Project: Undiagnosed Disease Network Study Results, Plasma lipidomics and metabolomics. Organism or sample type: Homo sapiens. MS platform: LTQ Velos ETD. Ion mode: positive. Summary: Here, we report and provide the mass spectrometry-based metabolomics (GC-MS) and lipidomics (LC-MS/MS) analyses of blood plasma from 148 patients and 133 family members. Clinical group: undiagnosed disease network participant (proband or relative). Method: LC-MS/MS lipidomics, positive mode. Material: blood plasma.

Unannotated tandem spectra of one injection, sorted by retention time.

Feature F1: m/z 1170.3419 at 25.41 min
m/z = 589.4268 I = 2895,
m/z = 728.6792 I = 3520,
m/z = 799.3334 I = 2964,
m/z = 919.6100 I = 2178,
m/z = 939.7449 I = 2292,
m/z = 997.1379 I = 2306,
m/z = 1121.0217 I = 2217,
m/z = 1148.9087 I = 2384,
m/z = 1152.9889 I = 9999,
m/z = 1153.8315 I = 8388

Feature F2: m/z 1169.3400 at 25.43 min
m/z = 752.5163 I = 2507,
m/z = 996.9625 I = 1532,
m/z = 1050.9874 I = 2771,
m/z = 1108.7765 I = 7476,
m/z = 1109.9108 I = 2138,
m/z = 1111.8633 I = 2408,
m/z = 1122.9663 I = 2618,
m/z = 1150.7993 I = 9999,
m/z = 1151.8060 I = 4585,
m/z = 1159.9801 I = 2491

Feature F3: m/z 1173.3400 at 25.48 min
m/z = 487.1785 I = 1101,
m/z = 827.2806 I = 1493,
m/z = 853.7686 I = 1796,
m/z = 919.7415 I = 3739,
m/z = 921.5364 I = 2272,
m/z = 1093.0798 I = 1091,
m/z = 1112.7638 I = 1754,
m/z = 1136.8453 I = 1592,
m/z = 1154.8425 I = 9999,
m/z = 1155.8534 I = 4515

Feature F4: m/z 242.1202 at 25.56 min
m/z = 169.0067 I = 419,
m/z = 181.8818 I = 9999,
m/z = 182.9952 I = 545,
m/z = 200.0770 I = 584,
m/z = 206.0959 I = 431,
m/z = 207.2318 I = 322,
m/z = 223.1522 I = 301,
m/z = 224.0489 I = 1560,
m/z = 225.1450 I = 1008

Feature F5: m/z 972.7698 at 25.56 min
m/z = 109.1015 I = 2945,
m/z = 155.1058 I = 1573,
m/z = 184.0728 I = 9999,
m/z = 206.7841 I = 1587,
m/z = 227.2008 I = 1942,
m/z = 357.8801 I = 1720,
m/z = 467.3748 I = 3402,
m/z = 747.4009 I = 1569,
m/z = 912.6683 I = 2982,
m/z = 954.6801 I = 1834

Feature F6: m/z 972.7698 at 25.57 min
m/z = 383.1327 I = 1152,
m/z = 437.2783 I = 1155,
m/z = 439.2699 I = 2829,
m/z = 465.2780 I = 1312,
m/z = 467.2542 I = 9999,
m/z = 483.2603 I = 2027,
m/z = 609.3385 I = 1476,
m/z = 637.4254 I = 1147,
m/z = 796.5444 I = 1346,
m/z = 954.6376 I = 1124

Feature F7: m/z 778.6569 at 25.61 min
m/z = 209.0119 I = 2517,
m/z = 221.0480 I = 7100,
m/z = 225.0064 I = 2093,
m/z = 227.0217 I = 1318,
m/z = 237.0431 I = 9999,
m/z = 239.0585 I = 7480,
m/z = 253.0379 I = 6174,
m/z = 255.0541 I = 3068,
m/z = 271.0481 I = 2881,
m/z = 654.6149 I = 2843

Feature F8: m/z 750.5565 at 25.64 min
m/z = 451.3274 I = 2893,
m/z = 453.2874 I = 9999,
m/z = 491.4384 I = 3020,
m/z = 505.3088 I = 1728,
m/z = 561.4490 I = 3388,
m/z = 575.4037 I = 1484,
m/z = 715.4411 I = 2424,
m/z = 732.3849 I = 3571,
m/z = 733.5397 I = 3925,
m/z = 750.5516 I = 4668

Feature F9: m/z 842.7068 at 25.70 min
m/z = 411.2759 I = 2041,
m/z = 439.3313 I = 2717,
m/z = 467.3474 I = 2876,
m/z = 495.3909 I = 9999,
m/z = 523.4140 I = 1714,
m/z = 551.5645 I = 2207,
m/z = 655.6010 I = 1820,
m/z = 666.5158 I = 1440,
m/z = 824.7094 I = 1756,
m/z = 825.6495 I = 2452

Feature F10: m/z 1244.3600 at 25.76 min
m/z = 1012.7570 I = 1113,
m/z = 1146.0372 I = 2162,
m/z = 1155.8916 I = 1211,
m/z = 1192.7604 I = 1464,
m/z = 1207.2938 I = 1444,
m/z = 1208.6016 I = 3452,
m/z = 1209.9319 I = 1426,
m/z = 1216.2048 I = 1510,
m/z = 1226.9222 I = 9999,
m/z = 1228.0160 I = 6792

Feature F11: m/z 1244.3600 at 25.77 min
m/z = 835.7109 I = 464,
m/z = 979.6022 I = 760,
m/z = 1110.1377 I = 646,
m/z = 1111.7212 I = 633,
m/z = 1131.7300 I = 679,
m/z = 1183.8553 I = 552,
m/z = 1185.5697 I = 582,
m/z = 1225.8384 I = 9999,
m/z = 1226.8822 I = 7178,
m/z = 1227.7115 I = 471

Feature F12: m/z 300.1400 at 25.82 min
m/z = 157.0068 I = 2037,
m/z = 162.0403 I = 1245,
m/z = 173.0909 I = 1616,
m/z = 179.0087 I = 1546,
m/z = 242.1789 I = 1611,
m/z = 258.9098 I = 1632,
m/z = 268.0915 I = 1726,
m/z = 279.9421 I = 1955,
m/z = 281.9496 I = 9999,
m/z = 283.2081 I = 5532
